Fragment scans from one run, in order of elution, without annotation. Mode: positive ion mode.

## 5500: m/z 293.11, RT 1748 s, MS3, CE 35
148.978 (140), 177.126 (43), 214.854 (132), 244.857 (106), 251.471 (63), 254.254 (999), 273.567 (103), 284.323 (764)

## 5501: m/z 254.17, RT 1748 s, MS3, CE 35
86.066 (114), 132.388 (280), 174.693 (169), 188.657 (392), 189.402 (53), 197.832 (999), 198.537 (62), 226.223 (37)

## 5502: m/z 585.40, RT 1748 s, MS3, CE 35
225.039 (116), 267.151 (153), 325.243 (49), 338.283 (217), 356.451 (223), 358.215 (104), 382.382 (86), 405.149 (74), 428.436 (92), 454.353 (280), 473.105 (311), 532.129 (247), 549.420 (485), 567.403 (999)

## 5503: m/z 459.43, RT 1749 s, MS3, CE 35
196.762 (40), 225.121 (71), 266.970 (21), 268.476 (41), 300.049 (20), 310.241 (26), 327.924 (137), 338.057 (85), 346.278 (339), 356.273 (54), 382.423 (26), 424.472 (186), 441.414 (999), 442.561 (20)

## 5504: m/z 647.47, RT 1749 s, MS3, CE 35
367.195 (24), 385.236 (50), 402.195 (73), 515.339 (88), 533.595 (30), 591.029 (22), 603.599 (27), 629.408 (239), 630.466 (999), 631.501 (27)

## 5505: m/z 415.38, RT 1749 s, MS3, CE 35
229.019 (46), 335.068 (51), 358.207 (25), 363.876 (45), 372.452 (122), 397.842 (76), 401.324 (22), 406.817 (999), 407.547 (149)

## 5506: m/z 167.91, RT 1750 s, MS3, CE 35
59.692 (57), 95.689 (21), 109.891 (999), 112.180 (53), 126.018 (870), 127.011 (27), 137.888 (28), 140.188 (79), 150.034 (205)

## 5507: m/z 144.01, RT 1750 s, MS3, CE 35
125.929 (999)

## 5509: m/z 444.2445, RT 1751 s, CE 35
244.105 (999)

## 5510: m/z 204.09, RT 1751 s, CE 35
83.927 (36), 85.011 (25), 95.884 (111), 113.981 (483), 125.915 (389), 126.857 (81), 138.008 (186), 143.910 (583), 144.977 (24), 150.015 (37), 156.042 (214), 161.926 (63), 162.876 (55), 167.953 (999), 174.057 (109), 185.956 (739), 187.129 (129)

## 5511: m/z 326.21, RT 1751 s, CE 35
183.123 (195), 211.076 (999), 213.169 (312), 270.222 (37), 289.863 (61), 306.810 (22), 308.036 (37)

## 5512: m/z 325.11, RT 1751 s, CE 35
212.177 (42), 253.091 (21), 268.188 (999), 269.175 (333), 271.068 (34), 288.968 (144), 307.130 (76), 315.801 (37)

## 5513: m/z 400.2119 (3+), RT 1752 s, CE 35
166.072 (78), 235.209 (67), 253.188 (159), 286.231 (117), 300.167 (147), 300.812 (64), 316.306 (59), 330.130 (117), 335.456 (117), 339.338 (228), 345.456 (737), 365.270 (310), 379.001 (129), 385.185 (106), 388.549 (91), 409.024 (148), 417.644 (598), 418.490 (135), 460.166 (62), 473.988 (999), 490.303 (56), 508.357 (643), 509.068 (254), 517.553 (792), 526.423 (98), 582.328 (94), 599.481 (85), 600.271 (103)

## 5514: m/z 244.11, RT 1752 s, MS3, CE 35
129.089 (37), 130.009 (95), 146.968 (999), 199.213 (29), 226.172 (97), 227.111 (870)

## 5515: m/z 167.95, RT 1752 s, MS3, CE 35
79.985 (44), 97.969 (54), 107.996 (72), 109.350 (167), 110.116 (566), 125.980 (999), 127.124 (133), 137.983 (147), 140.057 (109), 150.015 (536)

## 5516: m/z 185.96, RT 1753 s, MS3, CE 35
69.951 (80), 83.959 (40), 111.414 (38), 121.815 (44), 123.797 (24), 125.912 (249), 138.081 (70), 144.268 (52), 156.019 (232), 167.955 (999), 168.561 (36)

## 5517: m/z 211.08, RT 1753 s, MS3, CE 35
69.967 (22), 125.830 (51), 142.921 (26), 154.777 (46), 167.065 (51), 183.099 (999)

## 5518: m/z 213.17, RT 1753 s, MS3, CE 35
70.014 (227), 115.995 (999), 188.874 (26)

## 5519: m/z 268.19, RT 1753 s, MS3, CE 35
212.066 (999), 252.146 (73)

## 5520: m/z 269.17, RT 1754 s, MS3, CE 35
212.082 (148), 213.080 (999), 253.211 (54)

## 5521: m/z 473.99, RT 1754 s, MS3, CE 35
165.913 (37), 173.958 (113), 235.191 (225), 267.158 (49), 321.212 (46), 354.119 (67), 356.939 (45), 365.372 (37), 373.035 (182), 391.264 (35), 409.345 (422), 417.414 (999), 425.820 (222), 438.425 (38), 443.124 (29), 452.024 (915), 452.763 (63), 459.887 (708), 460.520 (362), 465.024 (856), 467.369 (78)

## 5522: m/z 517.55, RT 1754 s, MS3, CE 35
235.399 (48), 246.236 (25), 338.175 (21), 381.773 (24), 417.370 (32), 435.726 (46), 452.202 (62), 460.242 (41), 473.886 (30), 495.867 (59), 499.590 (35), 503.464 (107), 508.584 (999), 513.450 (24)

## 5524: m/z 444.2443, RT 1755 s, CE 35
147.095 (20), 244.099 (999)

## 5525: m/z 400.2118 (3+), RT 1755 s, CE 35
165.972 (100), 235.116 (67), 253.172 (126), 286.382 (187), 300.262 (180), 316.457 (78), 330.128 (54), 339.383 (281), 345.468 (681), 365.246 (206), 379.128 (103), 385.225 (52), 388.548 (65), 394.385 (143), 409.025 (145), 417.568 (620), 418.439 (109), 459.946 (78), 474.024 (780), 508.527 (999), 516.918 (44), 517.611 (755), 526.356 (83), 527.005 (55), 582.242 (89), 583.420 (52), 599.625 (96), 600.428 (71)

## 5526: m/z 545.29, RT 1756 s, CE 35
195.187 (22), 215.146 (47), 230.164 (94), 314.325 (32), 316.278 (163), 331.144 (153), 437.769 (28), 461.486 (25), 474.135 (55), 485.073 (42), 490.465 (23), 491.692 (36), 493.515 (22), 495.513 (23), 518.293 (74), 524.799 (35), 527.338 (999), 533.390 (27), 534.425 (49), 535.708 (121), 536.460 (50)

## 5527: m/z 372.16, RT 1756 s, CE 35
210.054 (27), 217.048 (81), 245.062 (173), 261.221 (40), 345.259 (132), 354.248 (197), 363.172 (999), 363.856 (122)

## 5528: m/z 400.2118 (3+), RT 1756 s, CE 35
166.091 (70), 235.227 (76), 253.152 (150), 286.395 (196), 300.311 (215), 335.503 (81), 339.336 (168), 345.346 (847), 346.058 (153), 348.566 (62), 365.247 (315), 366.312 (80), 379.085 (136), 388.369 (130), 394.356 (375), 408.943 (175), 409.844 (62), 417.620 (723), 418.369 (298), 435.207 (73), 460.043 (157), 473.996 (999), 508.547 (867), 509.503 (60), 517.345 (600), 518.117 (733), 526.532 (173), 600.396 (216)

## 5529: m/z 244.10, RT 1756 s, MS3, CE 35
100.977 (21), 129.115 (28), 130.052 (68), 147.019 (999), 199.043 (20), 225.997 (109), 227.118 (959)

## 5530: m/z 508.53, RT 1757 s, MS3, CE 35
165.963 (51), 207.066 (25), 235.202 (187), 268.136 (46), 305.405 (94), 320.353 (191), 321.319 (173), 329.461 (78), 354.456 (158), 366.258 (64), 367.786 (65), 390.299 (37), 399.380 (234), 403.497 (700), 410.295 (46), 417.217 (999), 418.095 (140), 418.697 (31), 443.378 (55), 444.466 (180), 445.253 (41), 452.035 (230), 459.885 (56), 473.787 (121), 486.489 (855), 491.254 (334), 494.364 (406), 499.659 (843)

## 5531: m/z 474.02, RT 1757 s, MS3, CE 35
165.981 (97), 190.146 (29), 235.185 (107), 348.242 (27), 356.337 (131), 357.251 (82), 376.366 (212), 409.324 (229), 417.298 (92), 425.540 (188), 442.963 (202), 452.497 (253), 460.070 (999), 460.851 (44), 465.003 (741), 467.468 (61)

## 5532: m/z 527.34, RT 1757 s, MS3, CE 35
155.958 (21), 180.965 (152), 208.011 (102), 215.144 (461), 252.182 (267), 269.080 (180), 270.308 (21), 278.331 (23), 296.084 (575), 298.275 (999), 313.083 (506), 313.713 (54), 381.532 (55), 390.820 (30), 397.885 (39), 410.237 (114), 427.360 (62), 448.589 (35), 465.483 (44), 466.327 (41), 474.346 (202), 509.215 (106), 510.214 (90), 518.565 (50)

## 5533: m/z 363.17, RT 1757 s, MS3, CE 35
331.314 (34), 333.276 (31), 340.189 (117), 345.274 (209), 354.299 (999), 355.294 (27)

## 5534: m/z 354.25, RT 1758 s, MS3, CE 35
130.110 (59), 264.023 (23), 297.740 (23), 322.231 (70), 331.571 (185), 336.704 (27), 345.340 (999)

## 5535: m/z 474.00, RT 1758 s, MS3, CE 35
162.089 (200), 235.302 (32), 249.097 (36), 327.362 (71), 372.449 (71), 403.380 (227), 405.685 (153), 419.170 (44), 420.438 (49), 430.975 (85), 438.975 (174), 451.911 (517), 460.095 (999), 465.931 (325)

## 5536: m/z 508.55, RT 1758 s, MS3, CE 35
212.257 (39), 228.341 (56), 235.258 (115), 292.873 (90), 320.176 (46), 348.514 (125), 365.240 (75), 366.340 (93), 375.403 (49), 395.680 (36), 399.824 (89), 403.271 (241), 417.298 (999), 418.225 (338), 433.845 (72), 452.371 (123), 460.531 (91), 469.619 (58), 481.977 (155), 494.763 (263), 499.619 (300)

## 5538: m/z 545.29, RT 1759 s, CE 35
215.224 (43), 230.148 (98), 314.254 (20), 316.233 (131), 331.169 (237), 527.363 (999), 535.603 (28)

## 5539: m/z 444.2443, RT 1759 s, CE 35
244.128 (999)

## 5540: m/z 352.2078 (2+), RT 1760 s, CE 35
173.050 (174), 201.026 (270), 334.469 (54), 343.328 (597), 503.416 (999), 504.476 (39), 571.509 (40)

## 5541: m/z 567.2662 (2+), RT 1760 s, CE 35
261.045 (52), 331.235 (59), 332.260 (46), 424.444 (41), 444.535 (857), 450.537 (49), 459.485 (719), 468.424 (196), 477.543 (540), 486.158 (127), 523.419 (158), 533.573 (47), 540.512 (77), 548.544 (67), 549.285 (468), 549.903 (227), 550.728 (55), 556.022 (40), 558.392 (999), 651.566 (49), 665.914 (47), 667.214 (46), 668.262 (85), 670.809 (60), 674.995 (43), 676.159 (35), 873.515 (123), 929.187 (42)

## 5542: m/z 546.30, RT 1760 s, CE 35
215.182 (59), 230.114 (103), 231.070 (35), 315.111 (23), 316.237 (56), 317.332 (88), 331.154 (193), 332.154 (150), 442.388 (20), 464.093 (35), 473.851 (30), 475.785 (23), 479.705 (24), 493.462 (23), 511.364 (20), 513.896 (30), 515.533 (21), 527.359 (678), 528.355 (999), 529.347 (33), 534.765 (97)

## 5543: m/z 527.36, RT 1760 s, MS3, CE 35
181.118 (133), 195.183 (26), 199.098 (128), 208.095 (47), 213.123 (188), 215.160 (352), 230.144 (47), 252.105 (458), 253.098 (27), 269.138 (291), 277.862 (44), 281.560 (27), 296.073 (818), 298.197 (999), 299.318 (23), 313.129 (454), 316.149 (43), 410.073 (123), 422.530 (26), 427.828 (64), 465.452 (84), 466.374 (168), 474.362 (195), 483.315 (52), 491.475 (33), 492.378 (45), 509.283 (378), 510.324 (226)

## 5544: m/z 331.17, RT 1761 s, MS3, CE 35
168.014 (75), 211.013 (31), 212.126 (51), 213.237 (70), 230.098 (458), 252.116 (55), 252.996 (62), 260.143 (26), 269.084 (185), 270.213 (155), 285.148 (33), 287.096 (77), 296.088 (102), 302.870 (82), 313.204 (140), 314.256 (999)

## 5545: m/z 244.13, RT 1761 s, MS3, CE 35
130.075 (119), 147.040 (999), 198.056 (20), 199.071 (24), 226.019 (102), 227.133 (979)

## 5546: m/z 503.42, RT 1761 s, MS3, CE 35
258.228 (24), 343.305 (22), 371.297 (102), 389.370 (34), 486.396 (999), 487.460 (32)

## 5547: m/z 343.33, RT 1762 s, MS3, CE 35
133.087 (37), 200.846 (26), 243.167 (23), 246.211 (27), 277.509 (22), 286.379 (27), 316.849 (34), 325.771 (50), 334.713 (999)

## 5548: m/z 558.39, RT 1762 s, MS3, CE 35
261.057 (137), 405.264 (68), 444.326 (999), 444.931 (77), 448.113 (122), 459.318 (910), 461.750 (43), 477.566 (68), 494.416 (55), 519.654 (42), 539.607 (56), 549.334 (64)

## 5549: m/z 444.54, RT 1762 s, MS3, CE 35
164.039 (145), 194.716 (71), 233.027 (999), 261.166 (419), 273.126 (80), 285.216 (50), 304.389 (94), 393.379 (74), 399.805 (340), 408.764 (80), 424.152 (837), 435.726 (241)

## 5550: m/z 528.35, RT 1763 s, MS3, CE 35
154.268 (263), 216.250 (181), 252.090 (779), 270.368 (999), 296.150 (232), 297.309 (86), 298.205 (450), 299.216 (231), 313.470 (129), 466.362 (235), 467.470 (363), 511.275 (235)

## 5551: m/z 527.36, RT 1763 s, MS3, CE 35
153.303 (59), 167.050 (52), 180.980 (107), 213.167 (46), 215.172 (619), 225.293 (48), 235.165 (34), 252.272 (573), 269.157 (388), 269.914 (60), 278.350 (36), 296.269 (999), 298.085 (989), 313.164 (445), 316.239 (39), 409.791 (113), 410.605 (80), 426.463 (92), 448.471 (68), 466.365 (134), 474.212 (161), 483.243 (36), 484.193 (43), 491.390 (65), 492.508 (45), 495.013 (113), 509.381 (368), 510.415 (149)

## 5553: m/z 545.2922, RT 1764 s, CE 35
215.098 (40), 230.144 (79), 314.279 (29), 316.231 (114), 331.217 (287), 527.292 (999)

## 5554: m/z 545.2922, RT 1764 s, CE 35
215.086 (64), 230.062 (117), 231.075 (72), 299.173 (21), 316.198 (103), 317.367 (277), 331.282 (272), 332.317 (49), 455.441 (67), 462.870 (21), 473.431 (53), 500.610 (25), 502.461 (74), 511.443 (20), 527.497 (796), 528.379 (999), 529.398 (81), 534.110 (62)

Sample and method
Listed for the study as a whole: food metagenome, blank sample
Instrument: LTQ-FT (Thermo Fisher Scientific)
Run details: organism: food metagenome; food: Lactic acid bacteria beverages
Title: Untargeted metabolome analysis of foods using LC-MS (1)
